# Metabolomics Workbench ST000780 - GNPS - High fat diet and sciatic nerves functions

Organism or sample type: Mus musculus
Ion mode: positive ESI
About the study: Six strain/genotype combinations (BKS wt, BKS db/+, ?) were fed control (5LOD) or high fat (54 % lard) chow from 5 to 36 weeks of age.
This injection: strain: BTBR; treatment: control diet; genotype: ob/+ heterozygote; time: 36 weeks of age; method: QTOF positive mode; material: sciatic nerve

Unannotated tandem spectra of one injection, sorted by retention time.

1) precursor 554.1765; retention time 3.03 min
554.1767, 21
537.1556, 9
519.1370, 5
371.1025, 100
355.0710, 77
341.0258, 5
297.0843, 6
281.0504, 25
267.0004, 21
223.0634, 25
207.0318, 12

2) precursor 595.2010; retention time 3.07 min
595.2090, 100
578.3448, 3
578.1836, 2
577.3711, 2
557.2412, 2
542.3186, 2
537.3474, 2
535.2737, 16
535.2009, 21
533.2934, 2
533.2675, 4
533.2324, 3
533.1726, 3
515.3837, 2
510.2908, 24
489.1917, 2
489.1652, 2
488.0597, 8
473.9766, 3
472.8051, 2
471.1671, 2
458.0138, 8
457.0150, 2
449.2438, 9
449.1173, 2
445.1854, 2
441.1567, 10
414.9536, 3
401.1949, 37
256.9636, 2
239.0915, 3
239.0021, 6
195.0416, 2
59.0622, 36

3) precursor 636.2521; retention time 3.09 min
636.2513, 100
617.9899, 7
583.0518, 3
576.3416, 2
576.2644, 2
576.2225, 10
573.9003, 5
546.2187, 2
525.0099, 2
522.9617, 2
514.2293, 2
495.4070, 4
442.4037, 6
441.9868, 6
428.0230, 1
384.3083, 2
379.2915, 1
371.8662, 2
339.8863, 1
322.2098, 1
321.2144, 2
195.0367, 3
184.0747, 3
106.0916, 2
100.1129, 30

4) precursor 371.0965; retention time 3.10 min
355.0712, 16
353.0401, 7
329.0091, 39
311.0036, 8
295.0051, 7
268.9513, 10
268.2621, 8
232.9833, 8
195.0494, 14
195.0358, 100
184.8492, 5
134.9779, 10
116.9673, 47
88.9430, 4
59.0628, 19

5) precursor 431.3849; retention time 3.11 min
431.3881, 94
395.2475, 7
321.2127, 17
312.2990, 22
311.2951, 6
244.1938, 12
237.0839, 100
228.1948, 7
195.0361, 78
173.1363, 6
134.9793, 5
116.9688, 27

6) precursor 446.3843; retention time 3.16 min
446.3819, 100
429.3654, 10
411.3049, 20
405.3104, 35
405.2294, 51
383.3265, 10
383.2560, 15
326.2280, 14
309.2016, 18
254.0963, 12
193.9962, 3
129.0505, 3
100.1144, 8
60.0618, 6
59.0694, 25
59.0626, 28

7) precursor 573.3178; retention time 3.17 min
573.3187, 43
532.2351, 7
379.2812, 19
217.0180, 100
195.0367, 18
161.1326, 8

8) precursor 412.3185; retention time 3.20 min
412.3133, 5
395.3044, 5
395.2899, 8
395.2583, 9
377.2969, 18
371.1627, 8
352.3111, 42
352.0368, 12
351.3040, 5
330.2368, 5
293.0026, 23
275.2582, 67
232.9811, 18
218.0216, 87
217.0191, 100
150.0233, 5
149.0251, 5
107.0712, 9
100.1131, 47

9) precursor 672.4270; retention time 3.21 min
672.4279, 100
663.8929, 12
655.3052, 3
637.4901, 6
637.1680, 9
607.1354, 6
595.1257, 3
589.1154, 11
577.0671, 11
573.3348, 15
573.3159, 7
573.2591, 4
573.2355, 5
559.0601, 40
547.0942, 3
547.0233, 55
531.0320, 11
519.0123, 3
518.9925, 14
504.9783, 4
490.9761, 4
459.2747, 11
444.9691, 8
439.2492, 4
411.1804, 3
399.2317, 6
365.1416, 4
263.1320, 3
227.1206, 3
175.1149, 6
161.1307, 17
133.0630, 3
100.1152, 6

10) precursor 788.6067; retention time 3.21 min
788.6057, 100
771.5667, 5
728.5385, 13
727.4519, 1
668.5193, 13
667.5445, 1
667.5142, 1
654.5029, 1
653.5109, 2
636.4990, 1
603.5301, 7
504.2856, 1
504.2443, 1
503.2085, 2
444.2698, 12
444.2468, 1
443.2656, 15
443.2143, 1
402.2491, 1
401.2508, 1
384.2575, 1
383.2494, 2
327.2281, 1
324.2160, 1
310.2096, 3
309.2123, 4
184.0735, 8
133.0868, 1
89.0614, 1

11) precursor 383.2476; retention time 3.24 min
383.2516, 17
341.2391, 10
324.2304, 5
323.2270, 100

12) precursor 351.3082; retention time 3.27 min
351.3072, 100
334.3100, 16
333.2921, 1
317.2834, 11
299.2665, 2
277.2773, 2
261.2216, 1
229.1959, 1
196.1676, 1
189.1654, 1
187.1480, 1
159.1091, 1
149.1352, 2
145.0982, 1
135.1211, 1
135.1140, 1
123.1172, 1
121.1016, 1
109.1010, 2
99.0602, 2
95.0852, 2
93.0697, 1
81.0720, 1
67.0559, 2

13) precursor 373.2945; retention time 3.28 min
356.2234, 14
356.1172, 100
355.2819, 18
332.2987, 35
313.2740, 38
271.9414, 16
271.2622, 32
269.0098, 16
247.2399, 15
195.0405, 67
116.9653, 16
85.0401, 4

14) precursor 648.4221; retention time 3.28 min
648.4219, 100
630.3975, 2
607.5110, 4
507.4072, 29
390.2705, 11
339.2899, 12
339.1254, 1
339.1098, 1
323.2271, 3
310.1642, 3
310.1425, 4
307.0990, 5
305.2902, 1
305.2820, 2
259.1528, 21
225.1555, 3
195.0341, 4
193.1293, 2
185.1175, 5
175.1121, 2
171.1031, 4
153.0875, 2
125.0979, 2

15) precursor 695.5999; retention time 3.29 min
580.5400, 5
411.0444, 11
351.3092, 100
350.3042, 7
217.0161, 9

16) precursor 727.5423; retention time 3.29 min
727.5469, 8
667.5164, 100
607.4974, 14
443.2694, 19
383.2530, 9
323.2255, 10
309.2094, 17

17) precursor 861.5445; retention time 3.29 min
861.5449, 100
801.5224, 19
577.2752, 73
535.2662, 5
517.2523, 69
503.2432, 32
325.0285, 7
232.9812, 7

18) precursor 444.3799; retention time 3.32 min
444.3785, 100
384.2484, 4
324.2302, 10
310.2141, 6
100.1129, 12
59.0627, 79

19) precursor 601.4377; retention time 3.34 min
601.4333, 100
543.3815, 11
541.3210, 3
541.2391, 12
541.1641, 3
539.2818, 2
525.3708, 10
500.2263, 2
499.2221, 5
482.2082, 2
481.2135, 43
413.3209, 22
336.2834, 2
195.0352, 6
59.0628, 12

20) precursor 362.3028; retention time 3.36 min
362.3044, 8
345.3011, 60
327.2892, 100
271.2641, 6
253.2520, 21

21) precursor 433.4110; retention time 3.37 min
433.4116, 27
416.2159, 8
415.3414, 100
341.3041, 60
234.1972, 4
229.1982, 4
100.1123, 38

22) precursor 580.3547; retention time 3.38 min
580.3557, 16
195.0363, 100
116.9672, 11

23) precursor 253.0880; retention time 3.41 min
253.0891, 9
195.0363, 100
134.9784, 6
116.9683, 66
59.0627, 35

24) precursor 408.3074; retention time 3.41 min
408.3096, 52
391.3422, 5
391.2863, 25
362.3022, 20
334.3099, 4
294.1681, 6
279.1586, 5
266.1729, 30
250.1786, 100
249.1709, 6
248.1624, 5
222.1848, 6
221.1752, 82
220.1658, 9
206.1526, 14
192.1345, 8
178.1218, 8
167.0356, 9
164.1055, 7
150.0888, 6
149.0230, 63
136.0743, 4
122.0558, 4
94.0260, 6
81.0194, 15

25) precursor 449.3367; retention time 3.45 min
432.3435, 57
432.3214, 9
414.3569, 5
414.3299, 67
414.3111, 9
389.2091, 18
282.9043, 8
232.9845, 14
195.0363, 6
195.0245, 6
116.9649, 7
59.0624, 100
57.0365, 5

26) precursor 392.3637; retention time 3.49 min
392.3668, 61
375.3211, 9
359.0870, 5
333.2798, 6
280.1595, 16
271.9418, 31
271.9301, 5
262.1440, 5
256.2729, 4
256.2628, 9
168.0356, 8
167.0349, 12
150.0263, 57
149.0232, 100
114.1337, 4
113.0627, 11
59.0625, 97
57.0707, 5

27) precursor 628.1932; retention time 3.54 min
628.1924, 61
611.1890, 4
611.1620, 5
593.1647, 5
587.2318, 24
474.2211, 7
445.1227, 29
429.0884, 17
371.1033, 100
355.0702, 97
341.0170, 21
297.0834, 12
281.0508, 22
267.0008, 21
241.0753, 4
223.0645, 25
207.0322, 6
195.0367, 5

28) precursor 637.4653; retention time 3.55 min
637.4704, 100
628.9556, 16
620.4333, 2
605.5001, 1
581.2455, 5
577.3337, 2
577.2947, 1
576.4128, 1
575.3093, 1
555.2316, 1
525.1760, 1
517.4410, 1
502.8155, 1
496.3789, 2
441.2644, 1
397.2596, 1
393.0905, 1
385.3698, 2
341.3481, 1
337.0289, 2
309.1914, 1
279.1284, 1
279.0980, 2
279.0215, 1
278.9156, 1
253.2884, 1
223.1566, 1
221.1366, 2
195.0350, 3
177.1127, 6
133.0862, 5
89.0600, 3

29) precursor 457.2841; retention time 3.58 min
457.2844, 72
397.2641, 14
341.2375, 10
323.2264, 100

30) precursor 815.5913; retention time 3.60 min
815.5885, 100
755.5714, 31
681.5295, 7
663.5251, 7
457.2832, 91
415.2717, 5
397.2617, 9
323.2262, 23

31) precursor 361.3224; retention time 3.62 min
361.3192, 53
344.3199, 11
343.3164, 100
343.0366, 31
287.2829, 16
269.3040, 10
269.2786, 46
267.2709, 5
258.9848, 10
240.9944, 14
240.9846, 41
197.9280, 4
195.0367, 55
164.0852, 18
125.1044, 26
106.0353, 13
105.0324, 16
95.0883, 14
67.0641, 8
55.0545, 7

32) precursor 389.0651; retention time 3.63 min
389.0658, 6
371.0548, 20
195.0366, 100
116.9684, 28

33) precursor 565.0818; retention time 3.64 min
565.0742, 10
371.0545, 100
353.0464, 5
338.2001, 5
329.0103, 16
310.9959, 7
195.0361, 29

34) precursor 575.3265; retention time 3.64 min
575.3265, 27
381.2985, 10
217.0173, 100

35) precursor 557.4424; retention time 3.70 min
557.4460, 95
415.2778, 11
378.2907, 100
341.3040, 5
323.2268, 22
245.1602, 9
131.0016, 4

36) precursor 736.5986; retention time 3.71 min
736.6000, 18
557.9448, 5
557.4446, 100
415.2744, 6
378.3482, 27
378.2908, 95
377.3472, 42
376.3414, 29
361.3228, 45
360.3200, 75
359.3168, 49
343.3115, 28
342.3090, 49
341.3058, 36
323.2266, 8
268.2723, 8
267.2691, 8
245.1604, 5

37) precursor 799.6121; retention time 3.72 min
799.6142, 49
739.5933, 67
721.5849, 4
665.5552, 23
441.3065, 100
440.9761, 14
399.2948, 13
175.0448, 6

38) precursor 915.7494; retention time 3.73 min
736.5957, 26
557.4437, 100
378.2897, 42

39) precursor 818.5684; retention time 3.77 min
818.5672, 100
756.5740, 4
755.5707, 5
460.2586, 67
397.2626, 6
323.2262, 16

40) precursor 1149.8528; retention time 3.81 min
1149.8558, 12
791.5472, 100
755.5708, 18
681.5340, 4
